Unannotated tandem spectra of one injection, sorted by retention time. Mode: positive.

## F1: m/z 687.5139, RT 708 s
mz_array = { 167.992, 271.123, 315.215, 316.239, 319.892, 328.302, 390.273, 508.286, 517.398, 532.984, 550.480, 573.433, 579.384, 586.485, 616.487, 617.520, 618.456, 618.506, 619.414, 619.527, 620.522, 620.668, 621.525, 622.538, 647.377, 684.668, 685.439, 685.484 };
intensity_array = { 1003, 540, 498, 476, 540, 668, 498, 469, 519, 420, 341, 441, 476, 420, 349, 3108, 441, 1117, 1124, 10000, 4041, 363, 662, 1465, 420, 363, 1202, 505 };

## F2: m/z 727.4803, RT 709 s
mz_array = { 128.998, 137.101, 187.148, 194.971, 195.002, 196.068, 219.178, 313.276, 374.258, 465.028, 475.243, 518.460, 537.483, 557.461, 562.984, 641.349, 642.379, 657.473, 679.453, 721.216, 724.580, 724.817, 724.863, 724.923, 725.211, 725.470, 725.833, 727.483 };
intensity_array = { 92, 99, 73, 75, 615, 67, 65, 102, 82, 71, 79, 74, 149, 72, 97, 77, 90, 80, 87, 89, 118, 69, 67, 65, 87, 336, 117, 10000 };

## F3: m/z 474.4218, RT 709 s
mz_array = { 117.959, 123.075, 139.055, 151.073, 185.133, 294.987, 361.352, 375.313, 375.341, 376.329, 384.295, 389.294, 391.419, 471.426, 471.491, 472.507 };
intensity_array = { 1506, 540, 946, 10000, 1428, 830, 1081, 1081, 1621, 1081, 1255, 1719, 2046, 1004, 965, 869 };

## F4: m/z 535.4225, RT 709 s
mz_array = { 117.957, 121.096, 151.075, 181.122, 206.122, 268.299, 271.309, 280.142, 282.276, 324.391, 348.181, 413.212, 415.804, 422.406, 430.152, 449.123, 449.827, 453.774, 468.990, 517.327, 532.496, 533.355, 533.497, 535.426 };
intensity_array = { 1160, 626, 1226, 926, 756, 861, 495, 1304, 743, 365, 639, 691, 926, 626, 822, 547, 1082, 912, 652, 547, 639, 443, 769, 10000 };

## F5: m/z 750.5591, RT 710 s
mz_array = { 107.085, 163.042, 175.025, 195.001, 198.974, 203.182, 216.986, 251.003, 327.075, 401.207, 451.207, 453.214, 454.220, 467.248, 468.254, 577.347, 579.358, 580.362, 615.476, 615.513, 616.498, 618.525, 659.264, 705.501, 706.495, 707.524, 713.465, 746.754 };
intensity_array = { 400, 421, 361, 559, 1247, 361, 511, 352, 1165, 413, 357, 1148, 946, 348, 417, 662, 5400, 1608, 645, 529, 529, 477, 365, 10000, 3516, 610, 649, 361 };

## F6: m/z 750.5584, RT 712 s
mz_array = { 190.169, 198.975, 216.987, 227.041, 327.077, 340.307, 453.141, 453.219, 489.254, 491.302, 537.496, 565.328, 579.359, 580.359, 581.357, 615.490, 615.572, 616.511, 617.532, 619.509, 624.978, 705.498, 706.502, 707.517, 709.389, 710.408, 746.612, 748.798 };
intensity_array = { 459, 2046, 506, 543, 1102, 432, 390, 3784, 522, 396, 411, 548, 5337, 2192, 806, 3411, 480, 438, 443, 443, 527, 10000, 5479, 1792, 533, 396, 527, 917 };

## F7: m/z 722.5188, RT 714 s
mz_array = { 129.985, 134.098, 195.003, 251.043, 299.261, 344.935, 373.454, 439.214, 453.221, 454.231, 467.236, 549.474, 563.330, 579.352, 615.485, 616.626, 649.396, 665.023, 692.333, 700.132, 705.504, 705.655, 706.518, 706.888, 707.502, 718.660, 719.460, 720.495 };
intensity_array = { 3701, 2212, 6299, 4663, 2356, 3943, 2068, 2932, 8315, 2068, 2404, 3220, 4136, 9761, 5386, 2404, 2404, 2356, 3557, 4614, 10000, 4136, 9087, 2452, 2452, 2260, 2549, 2500 };

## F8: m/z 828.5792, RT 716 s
mz_array = { 123.089, 124.086, 125.090, 317.148, 328.080, 449.165, 453.336, 527.290, 555.356, 577.521, 579.339, 597.419, 603.477, 614.451, 643.008, 669.424, 704.937, 705.492, 706.507, 707.513, 725.497, 749.064, 780.616, 809.051, 826.062 };
intensity_array = { 3118, 10000, 1461, 974, 1428, 990, 1104, 1055, 974, 1055, 844, 1428, 828, 714, 1737, 909, 1039, 1737, 1428, 1185, 601, 454, 1006, 1039, 1348 };

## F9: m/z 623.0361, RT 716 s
mz_array = { 133.103, 168.972, 186.965, 191.020, 203.086, 269.926, 289.936, 290.916, 329.962, 331.953, 351.947, 391.958, 413.969, 415.936, 455.942, 455.973, 457.969, 475.993, 477.963, 539.904, 540.007, 541.003, 558.007, 599.576, 602.027, 619.335, 621.425, 623.033 };
intensity_array = { 1324, 1258, 2433, 1341, 1407, 1275, 2947, 3576, 1407, 1258, 2153, 1441, 1506, 1672, 1292, 2003, 1473, 1838, 3426, 1391, 7930, 2533, 1473, 1639, 1540, 1838, 1938, 10000 };

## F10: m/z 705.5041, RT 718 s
mz_array = { 117.050, 149.117, 151.075, 215.051, 251.053, 256.208, 284.220, 303.240, 307.078, 327.081, 328.055, 453.216, 454.208, 454.237, 525.080, 541.340, 566.364, 579.312, 579.369, 579.491, 580.360, 580.425, 620.986, 653.278, 681.444, 702.570, 702.720, 705.508 };
intensity_array = { 1698, 997, 934, 1246, 1636, 1387, 981, 1028, 1246, 6045, 1277, 6372, 2258, 2617, 1698, 1044, 934, 872, 9565, 857, 2103, 2228, 810, 903, 1589, 1558, 1121, 10000 };

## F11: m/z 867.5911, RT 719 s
mz_array = { 119.012, 133.074, 147.081, 159.110, 165.127, 272.974, 306.087, 384.199, 449.193, 550.479, 564.236, 587.489, 699.688, 727.464, 727.504, 728.430, 728.484, 729.497, 729.542, 746.919, 763.511, 776.420, 785.984, 791.634, 833.605, 836.570, 865.555, 867.603 };
intensity_array = { 2140, 1216, 1086, 1410, 1312, 1199, 1232, 1248, 1604, 778, 794, 843, 811, 1929, 826, 1345, 2512, 2463, 1070, 1296, 1086, 924, 697, 1588, 794, 681, 891, 10000 };

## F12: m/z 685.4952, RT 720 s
mz_array = { 97.960, 99.125, 147.108, 154.986, 167.984, 266.103, 271.258, 299.196, 325.264, 327.289, 347.307, 394.008, 490.335, 538.843, 546.389, 614.973, 615.501, 616.502, 616.573, 617.409, 617.518, 618.510, 619.523, 619.673, 620.529, 621.387, 648.975, 682.256 };
intensity_array = { 698, 387, 623, 585, 773, 462, 896, 802, 745, 359, 840, 359, 613, 906, 670, 547, 840, 453, 604, 660, 10000, 4971, 2556, 509, 840, 1047, 443, 387 };

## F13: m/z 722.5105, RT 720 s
mz_array = { 137.131, 194.995, 197.003, 204.110, 243.198, 299.250, 327.076, 341.302, 347.212, 377.182, 428.237, 453.235, 454.213, 553.352, 563.443, 579.364, 580.329, 581.365, 614.987, 653.295, 681.037, 700.169, 701.135, 705.489, 706.498, 707.525, 720.515, 720.749 };
intensity_array = { 1897, 5737, 1674, 1674, 1764, 1428, 2634, 1674, 1674, 1339, 2277, 2878, 1428, 1697, 1584, 8726, 1964, 1786, 1495, 1541, 1517, 1584, 2255, 10000, 9507, 3372, 1339, 1942 };

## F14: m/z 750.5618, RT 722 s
mz_array = { 109.106, 195.000, 198.975, 229.096, 251.055, 301.197, 313.267, 327.078, 328.073, 328.095, 453.220, 454.218, 455.225, 579.363, 580.371, 581.376, 593.392, 667.277, 680.991, 705.376, 705.502, 706.509, 707.368, 707.517, 708.481, 708.527, 724.852, 746.818 };
intensity_array = { 211, 285, 801, 253, 221, 174, 182, 1681, 273, 182, 2793, 531, 167, 4895, 2351, 341, 170, 172, 256, 177, 10000, 5620, 167, 1735, 201, 179, 170, 209 };

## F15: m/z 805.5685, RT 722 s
mz_array = { 100.114, 101.072, 101.096, 302.975, 360.019, 513.024, 525.222, 579.377, 613.353, 634.347, 636.273, 637.264, 642.497, 646.960, 737.273, 740.464, 741.360, 802.447, 802.628, 802.830, 803.086, 803.152, 803.237, 803.548 };
intensity_array = { 2183, 10000, 1992, 1385, 1006, 1119, 854, 892, 531, 778, 550, 930, 683, 930, 1442, 1879, 797, 607, 1632, 512, 1044, 1177, 1196, 1499 };

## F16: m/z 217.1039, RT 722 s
mz_array = { 121.063, 177.113, 217.100 };
intensity_array = { 984, 1525, 10000 };

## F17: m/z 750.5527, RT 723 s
mz_array = { 109.079, 191.938, 196.014, 198.945, 198.980, 279.061, 327.076, 453.216, 454.221, 455.238, 579.362, 580.378, 581.255, 581.342, 581.394, 632.704, 705.496, 706.504, 706.750, 707.485, 707.530, 708.487, 711.403, 711.481, 713.493, 726.973, 746.468, 747.571 };
intensity_array = { 310, 286, 329, 365, 341, 443, 1622, 4846, 1705, 306, 5601, 1807, 290, 365, 416, 361, 10000, 5596, 286, 1917, 1340, 317, 412, 372, 349, 478, 372, 298 };

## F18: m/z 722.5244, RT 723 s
mz_array = { 137.126, 177.148, 195.007, 327.068, 439.183, 453.200, 453.241, 467.233, 548.364, 549.463, 550.443, 550.518, 579.343, 580.237, 580.281, 580.358, 582.373, 593.329, 637.371, 637.899, 653.254, 685.501, 700.134, 701.129, 705.312, 705.485, 706.333, 706.496 };
intensity_array = { 757, 720, 795, 1127, 654, 2717, 692, 435, 559, 1429, 786, 814, 5103, 483, 776, 2092, 673, 502, 483, 635, 502, 474, 786, 578, 559, 10000, 435, 3286 };

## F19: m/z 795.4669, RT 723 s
mz_array = { 117.960, 251.219, 423.163, 553.191, 579.367, 605.392, 621.402, 633.317, 633.396, 634.406, 649.420, 657.287, 678.299, 706.513, 727.482, 728.403, 728.483, 728.582, 729.462, 729.502, 737.460, 762.418, 762.458, 763.417, 764.451, 765.334, 793.496, 793.908 };
intensity_array = { 649, 712, 516, 516, 595, 532, 540, 587, 1096, 1072, 493, 571, 555, 524, 10000, 618, 5874, 963, 673, 641, 563, 688, 501, 1400, 1487, 869, 853, 469 };

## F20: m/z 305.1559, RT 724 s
mz_array = { 138.072, 162.095, 303.134 };
intensity_array = { 2239, 7163, 10000 };

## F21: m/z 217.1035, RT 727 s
mz_array = { 113.045, 137.962, 148.103, 159.094, 160.095, 178.124, 217.102 };
intensity_array = { 1223, 790, 948, 327, 727, 464, 10000 };

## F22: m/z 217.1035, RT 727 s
mz_array = { 105.069, 152.019, 160.077, 160.105, 174.107, 217.101 };
intensity_array = { 869, 1063, 268, 674, 568, 10000 };

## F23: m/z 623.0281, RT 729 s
mz_array = { 186.965, 247.907, 265.963, 267.937, 269.954, 331.975, 336.933, 351.961, 352.966, 353.956, 393.954, 395.967, 413.977, 415.969, 416.933, 455.957, 455.991, 457.995, 475.984, 477.980, 478.032, 478.978, 539.976, 540.960, 558.014, 619.362, 620.395, 623.023 };
intensity_array = { 1436, 920, 700, 1465, 722, 1510, 1104, 1480, 773, 869, 1737, 964, 2275, 1554, 869, 1966, 1252, 950, 2996, 4461, 1200, 972, 7379, 957, 4020, 758, 839, 10000 };

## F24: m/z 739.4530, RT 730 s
mz_array = { 97.103, 111.118, 176.993, 194.120, 194.953, 195.001, 198.977, 216.967, 216.992, 251.236, 299.264, 325.280, 401.140, 475.249, 497.229, 501.252, 523.444, 523.480, 524.466, 549.415, 549.493, 549.733, 550.486, 551.480, 569.444, 571.430, 571.472, 739.445 };
intensity_array = { 180, 216, 378, 136, 209, 10000, 1182, 225, 176, 156, 147, 207, 143, 240, 193, 240, 152, 288, 147, 148, 2671, 152, 685, 200, 136, 161, 449, 1536 };

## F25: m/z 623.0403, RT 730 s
mz_array = { 206.981, 243.948, 269.047, 269.952, 274.943, 288.933, 290.938, 291.938, 291.955, 331.953, 351.976, 351.999, 353.963, 393.972, 395.944, 413.993, 415.975, 433.997, 455.978, 475.998, 477.999, 478.987, 494.023, 540.005, 541.023, 558.004, 558.069, 623.032 };
intensity_array = { 1019, 860, 714, 793, 885, 860, 866, 818, 915, 1531, 970, 1171, 775, 3745, 921, 2252, 1898, 738, 2019, 1806, 2892, 1391, 781, 10000, 1531, 2319, 909, 7292 };

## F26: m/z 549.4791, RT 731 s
mz_array = { 95.088, 97.091, 107.078, 109.099, 111.091, 111.126, 133.105, 137.110, 137.148, 149.132, 151.138, 151.164, 155.193, 160.091, 165.162, 207.219, 231.147, 233.218, 308.276, 311.065, 325.021, 389.883, 401.821, 423.028, 444.162, 496.845, 505.814, 532.512 };
intensity_array = { 10000, 2995, 2593, 6499, 3096, 3332, 2188, 2862, 2391, 1885, 4849, 2222, 2794, 2726, 2694, 4545, 2726, 2491, 3770, 2088, 1818, 2323, 2256, 1751, 2154, 2995, 2323, 1953 };

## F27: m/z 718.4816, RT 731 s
mz_array = { 111.115, 112.126, 123.116, 126.130, 135.121, 142.946, 151.142, 195.004, 196.012, 229.053, 233.230, 299.253, 299.278, 325.275, 326.299, 401.212, 402.194, 475.244, 523.396, 523.475, 524.483, 524.538, 545.469, 549.483, 549.536, 550.481, 705.501, 718.477 };
intensity_array = { 161, 218, 382, 190, 205, 161, 168, 10000, 285, 166, 315, 207, 252, 435, 282, 192, 170, 299, 194, 1525, 450, 179, 591, 1153, 976, 763, 396, 407 };

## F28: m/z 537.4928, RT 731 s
mz_array = { 125.144, 151.148, 166.109, 175.117, 226.899, 244.960, 282.305, 284.791, 285.818, 296.055, 314.866, 318.783, 319.122, 336.792, 354.839, 363.797, 371.197, 381.825, 384.355, 408.805, 408.848, 453.795, 459.791, 471.790, 472.832, 505.421, 535.365, 535.444 };
intensity_array = { 1383, 961, 1737, 1467, 1500, 1046, 1433, 860, 1517, 1686, 607, 708, 1248, 1467, 961, 2632, 1028, 995, 1316, 911, 1198, 1433, 894, 860, 742, 1130, 2935, 10000 };

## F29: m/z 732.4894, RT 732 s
mz_array = { 95.086, 109.103, 127.154, 137.129, 139.150, 149.131, 151.142, 176.990, 195.002, 196.013, 197.004, 251.045, 401.205, 415.222, 505.460, 535.456, 537.386, 537.486, 538.501, 539.463, 539.499, 559.472, 560.471, 577.466, 728.483, 729.476, 730.472, 732.487 };
intensity_array = { 390, 271, 211, 339, 156, 204, 347, 362, 10000, 220, 160, 211, 230, 290, 164, 170, 156, 1342, 552, 190, 156, 515, 237, 179, 1178, 859, 264, 833 };

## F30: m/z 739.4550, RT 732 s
mz_array = { 95.082, 123.114, 125.134, 137.135, 164.145, 194.960, 195.002, 198.970, 207.224, 216.981, 225.217, 233.224, 251.235, 287.181, 324.907, 401.197, 427.225, 475.248, 497.223, 501.261, 549.479, 550.487, 551.489, 551.526, 571.413, 571.474, 589.468, 600.512 };
intensity_array = { 258, 204, 304, 368, 160, 251, 10000, 1400, 170, 265, 170, 416, 243, 339, 190, 260, 243, 227, 192, 404, 3105, 655, 200, 212, 193, 685, 255, 165 };

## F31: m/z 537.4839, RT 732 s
mz_array = { 140.066, 174.114, 184.880, 200.952, 280.869, 281.867, 282.808, 299.306, 318.790, 319.786, 336.787, 337.805, 363.778, 365.814, 371.317, 372.333, 381.796, 401.842, 408.791, 409.815, 415.793, 466.366, 479.301, 479.333, 499.799, 535.324, 535.420, 537.487 };
intensity_array = { 1112, 514, 733, 640, 665, 859, 581, 640, 1087, 539, 514, 632, 682, 497, 1028, 649, 1129, 758, 1129, 868, 674, 505, 657, 649, 623, 565, 10000, 707 };

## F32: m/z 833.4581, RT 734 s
mz_array = { 124.076, 125.091, 198.969, 198.988, 199.968, 216.976, 220.953, 226.950, 238.993, 283.043, 287.193, 315.228, 356.996, 501.292, 503.253, 631.113, 705.626, 723.834, 765.333, 765.446, 765.505, 766.284, 766.337, 766.455, 766.545, 767.306, 767.471, 767.518 };
intensity_array = { 1891, 1168, 3330, 2479, 905, 842, 797, 1149, 1222, 797, 806, 941, 887, 1267, 959, 769, 887, 887, 4553, 10000, 6851, 941, 2698, 4253, 1846, 797, 2615, 3420 };

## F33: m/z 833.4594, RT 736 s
mz_array = { 124.081, 126.065, 127.086, 130.153, 159.952, 198.974, 220.956, 299.256, 317.203, 317.935, 339.886, 499.783, 501.258, 548.301, 550.514, 753.488, 763.466, 764.309, 765.409, 765.461, 765.656, 766.429, 766.496, 767.426, 767.488, 770.166, 828.347, 833.456 };
intensity_array = { 1028, 892, 1017, 983, 811, 2698, 948, 766, 880, 903, 1292, 857, 766, 766, 743, 777, 754, 754, 4412, 10000, 960, 2217, 6880, 1349, 2949, 1040, 846, 789 };

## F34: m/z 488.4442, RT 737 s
mz_array = { 97.100, 100.118, 109.099, 130.155, 131.096, 135.082, 139.075, 140.077, 151.040, 151.074, 152.073, 165.094, 192.171, 226.961, 270.987, 294.942, 325.266, 327.823, 360.886, 362.309, 367.083, 387.322, 389.314, 389.341, 390.334, 391.380, 435.840, 488.441 };
intensity_array = { 969, 1085, 978, 1292, 807, 682, 699, 592, 852, 10000, 2026, 879, 511, 484, 655, 547, 923, 637, 655, 475, 628, 466, 2009, 1175, 466, 646, 807, 601 };

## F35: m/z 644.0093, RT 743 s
mz_array = { 128.962, 162.980, 177.121, 205.073, 236.860, 247.021, 252.232, 262.916, 264.868, 266.875, 267.952, 291.837, 309.024, 326.821, 357.206, 365.846, 403.814, 441.245, 443.766, 445.284, 536.659, 581.983, 582.028, 588.825, 605.251, 615.655, 623.038, 644.004 };
intensity_array = { 1063, 1465, 1127, 1305, 1127, 1305, 2174, 1191, 1272, 1176, 1288, 1691, 1176, 1160, 1191, 1014, 1659, 1047, 1031, 1031, 1337, 1321, 1047, 1852, 1095, 1240, 918, 10000 };

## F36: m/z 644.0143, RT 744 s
mz_array = { 97.105, 129.104, 181.993, 211.980, 232.888, 236.876, 289.873, 302.868, 309.944, 320.818, 329.842, 352.888, 361.813, 374.052, 389.823, 444.706, 449.055, 457.099, 477.980, 479.669, 499.203, 504.703, 537.411, 537.778, 555.280, 561.224, 581.996, 644.013 };
intensity_array = { 1569, 1210, 1399, 1626, 1229, 1248, 1172, 1323, 1758, 1153, 1417, 1531, 1815, 1437, 1134, 1248, 1758, 1512, 1210, 1323, 1682, 1967, 1361, 1191, 1248, 1664, 2590, 10000 };

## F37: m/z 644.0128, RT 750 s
mz_array = { 101.998, 110.901, 156.894, 192.895, 202.889, 206.917, 214.919, 220.915, 222.944, 280.895, 282.869, 285.351, 305.800, 317.810, 318.805, 318.885, 328.906, 390.816, 401.363, 431.106, 464.710, 489.845, 492.221, 503.984, 515.127, 545.589, 603.027, 644.010 };
intensity_array = { 1550, 1261, 1130, 986, 1421, 1261, 3303, 1044, 1740, 1333, 2130, 1102, 1145, 1014, 1522, 986, 1087, 1246, 1058, 1102, 1362, 1145, 1565, 1130, 1261, 1276, 1174, 10000 };

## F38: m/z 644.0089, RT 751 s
mz_array = { 176.881, 214.917, 230.906, 246.828, 250.940, 282.883, 316.788, 347.951, 352.923, 365.010, 374.805, 384.744, 422.689, 422.917, 427.799, 432.852, 436.250, 448.976, 476.239, 478.729, 508.825, 510.864, 544.692, 572.446, 604.308, 628.603, 640.006, 644.013 };
intensity_array = { 648, 837, 688, 738, 858, 658, 778, 658, 917, 917, 967, 907, 728, 688, 798, 698, 1057, 1256, 1097, 658, 708, 1087, 1007, 967, 718, 927, 748, 10000 };

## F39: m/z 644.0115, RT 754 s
mz_array = { 205.874, 210.847, 215.918, 220.863, 225.898, 230.889, 230.908, 233.049, 246.846, 248.873, 250.943, 259.945, 266.877, 282.886, 314.908, 354.297, 363.777, 378.837, 382.796, 416.749, 443.114, 460.753, 482.727, 502.657, 571.621, 598.956, 602.138, 644.003 };
intensity_array = { 806, 873, 1094, 627, 534, 670, 755, 560, 645, 679, 958, 619, 551, 653, 882, 602, 568, 560, 848, 899, 602, 806, 857, 577, 577, 780, 696, 10000 };

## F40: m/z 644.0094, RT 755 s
mz_array = { 151.982, 159.971, 174.897, 186.893, 246.842, 270.142, 300.938, 314.957, 344.871, 357.318, 376.812, 382.309, 385.896, 385.928, 433.820, 458.198, 466.745, 472.429, 480.927, 540.023, 558.047, 568.850, 580.504, 580.628, 610.702, 622.013, 625.269, 644.007 };
intensity_array = { 1008, 1099, 861, 1076, 714, 1064, 714, 815, 748, 997, 793, 1155, 1087, 759, 736, 748, 1008, 850, 883, 1110, 702, 759, 1155, 679, 1087, 1597, 1166, 10000 };

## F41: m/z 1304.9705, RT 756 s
mz_array = { 177.974, 202.896, 230.884, 235.893, 248.908, 259.861, 274.919, 289.929, 311.883, 336.792, 499.667, 548.833, 683.935, 685.910, 701.944, 702.660, 702.949, 703.961, 705.960, 706.942, 706.991, 711.939, 712.001, 713.958, 885.933, 1222.879, 1301.728, 1304.976 };
intensity_array = { 724, 601, 1008, 762, 616, 616, 562, 554, 562, 616, 616, 677, 1702, 1224, 10000, 593, 1725, 4194, 1832, 554, 616, 2363, 1932, 2595, 646, 554, 623, 2896 };

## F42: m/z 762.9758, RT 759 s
mz_array = { 188.916, 230.898, 248.875, 398.276, 419.774, 470.654, 475.979, 479.134, 485.709, 518.099, 540.013, 547.908, 564.010, 602.015, 602.062, 622.120, 625.162, 677.947, 677.996, 678.969, 679.006, 694.587, 696.006, 706.002, 706.953, 719.966, 721.979, 724.010 };
intensity_array = { 1176, 1770, 1416, 1190, 1218, 1218, 1218, 1218, 1501, 1459, 2252, 1218, 1345, 1941, 1572, 1274, 1274, 10000, 6245, 1729, 1572, 1431, 4519, 2125, 1190, 2522, 6685, 1375 };

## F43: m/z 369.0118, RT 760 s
mz_array = { 186.895, 225.043, 247.926, 250.939, 264.882, 290.967, 291.942, 301.000, 308.796, 320.006, 321.217, 329.942, 333.769, 349.941, 355.973 };
intensity_array = { 9194, 6567, 8281, 6162, 7676, 8081, 8081, 9194, 6870, 7373, 6665, 8384, 10000, 6265, 6162 };

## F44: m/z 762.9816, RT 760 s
mz_array = { 320.829, 375.988, 393.987, 456.816, 457.985, 462.796, 503.027, 533.806, 538.039, 540.008, 549.790, 602.019, 603.018, 657.997, 675.985, 677.970, 678.968, 679.985, 695.963, 696.981, 706.952, 721.943, 722.943, 723.894, 739.917, 739.958, 740.008, 750.982 };
intensity_array = { 1105, 1409, 1561, 1271, 1119, 1188, 1119, 1160, 1119, 1202, 1160, 2279, 1105, 1188, 2100, 10000, 2803, 1326, 2874, 1257, 1381, 7168, 1478, 1188, 2969, 2155, 1257, 1243 };

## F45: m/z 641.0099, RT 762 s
mz_array = { 149.996, 179.102, 250.947, 269.998, 301.975, 336.784, 346.816, 372.779, 373.822, 384.801, 485.811, 500.734, 501.221, 515.726, 517.333, 518.893, 534.312, 537.216, 538.042, 545.352, 574.834, 579.708, 579.807, 583.779, 601.029, 602.022, 603.101, 623.017 };
intensity_array = { 2866, 2896, 2448, 2239, 2209, 1702, 2119, 2896, 2030, 2388, 2328, 1851, 1851, 1613, 2150, 3044, 2268, 2179, 1553, 1642, 3074, 2328, 1910, 1851, 2030, 10000, 2030, 2059 };

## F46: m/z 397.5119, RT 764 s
mz_array = { 113.965, 115.960, 124.091, 125.995, 126.961, 129.985, 133.972, 149.043, 154.964, 156.005, 157.970, 230.989, 241.867, 243.822, 256.300, 269.988, 276.967, 277.969, 289.987, 294.996, 298.981, 316.962, 316.985, 318.954, 352.040, 354.003, 373.987, 393.966 };
intensity_array = { 989, 10000, 749, 677, 1146, 690, 3633, 573, 801, 657, 632, 664, 794, 566, 645, 645, 566, 592, 664, 677, 2461, 833, 1309, 671, 632, 605, 1185, 690 };

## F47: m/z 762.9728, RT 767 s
mz_array = { 318.150, 320.818, 413.964, 477.981, 484.733, 502.089, 505.989, 540.002, 545.737, 602.000, 612.680, 622.022, 654.986, 673.933, 677.957, 678.157, 685.576, 688.656, 694.963, 695.974, 696.071, 696.977, 705.981, 719.988, 721.968, 723.991, 726.999, 739.961 };
intensity_array = { 1091, 1034, 1063, 1799, 1091, 991, 1006, 3286, 1332, 5835, 1119, 4121, 1063, 991, 10000, 1190, 1232, 1034, 1304, 4207, 1119, 1445, 1558, 963, 4944, 1105, 1020, 2408 };

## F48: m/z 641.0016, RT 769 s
mz_array = { 226.878, 299.892, 306.920, 313.934, 356.816, 377.757, 383.859, 404.872, 416.818, 421.683, 434.453, 453.809, 455.975, 464.773, 472.363, 517.111, 518.010, 528.699, 541.348, 546.860, 578.704, 582.026, 602.035, 602.097, 633.957 };
intensity_array = { 2378, 1622, 3359, 1925, 2415, 3887, 1396, 3245, 1812, 2452, 2378, 1925, 1510, 3057, 3359, 2113, 1359, 1283, 2981, 2113, 1849, 2075, 10000, 6680, 1396 };

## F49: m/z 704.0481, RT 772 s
mz_array = { 298.878, 418.955, 442.243, 470.167, 474.767, 517.588, 520.024, 535.649, 539.993, 540.023, 542.005, 602.022, 602.049, 622.030, 622.132, 629.112, 642.214, 644.003, 644.600, 644.996, 645.026, 663.636, 685.994 };
intensity_array = { 717, 1113, 1199, 544, 977, 816, 581, 556, 878, 767, 470, 1137, 915, 1866, 1384, 507, 433, 10000, 396, 618, 767, 742, 519 };

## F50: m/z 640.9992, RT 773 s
mz_array = { 283.291, 310.981, 350.900, 378.207, 393.978, 411.857, 456.007, 477.985, 482.218, 484.870, 490.741, 493.768, 497.756, 519.056, 520.021, 546.025, 550.916, 575.019, 584.573, 599.008, 601.949, 602.019, 602.166, 605.657, 607.394, 634.556 };
intensity_array = { 3333, 6162, 2576, 3081, 1818, 1364, 1869, 4141, 3333, 3940, 1818, 3484, 2676, 3789, 3586, 2727, 2020, 2827, 1364, 2172, 1768, 10000, 5405, 3940, 2627, 1768 };

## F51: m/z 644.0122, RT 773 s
mz_array = { 174.925, 190.023, 253.048, 268.995, 298.770, 332.010, 353.941, 377.042, 381.797, 395.840, 415.242, 415.974, 416.955, 440.731, 448.718, 502.966, 535.908, 540.041, 540.982, 542.063, 577.969, 582.010, 599.913, 602.018, 603.040, 603.114, 622.049, 644.017 };
intensity_array = { 807, 1039, 711, 1190, 793, 903, 643, 889, 1026, 1013, 875, 875, 2544, 657, 684, 684, 985, 588, 1177, 834, 958, 1039, 862, 3325, 643, 793, 1053, 10000 };

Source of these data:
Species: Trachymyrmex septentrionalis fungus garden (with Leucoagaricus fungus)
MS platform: maXis
Study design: Fungus gardens of the ant Trachymyrmex septentrionalis were collected from colonies at several sites and extracted with dichloromethane-methanol. The study is a survey of fungus garden chemistry by LC-MS/MS, with solvent blanks and standard mixes as controls.
This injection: material: fungus garden; method: UPLC C18 reversed phase, maXis Q-TOF, ESI positive; setting: North Carolina (colony collection site); health: healthy; extract: dichloromethane-methanol 2:1; latitude and longitude as deposited: 34.39 N, 79.00 W
Study: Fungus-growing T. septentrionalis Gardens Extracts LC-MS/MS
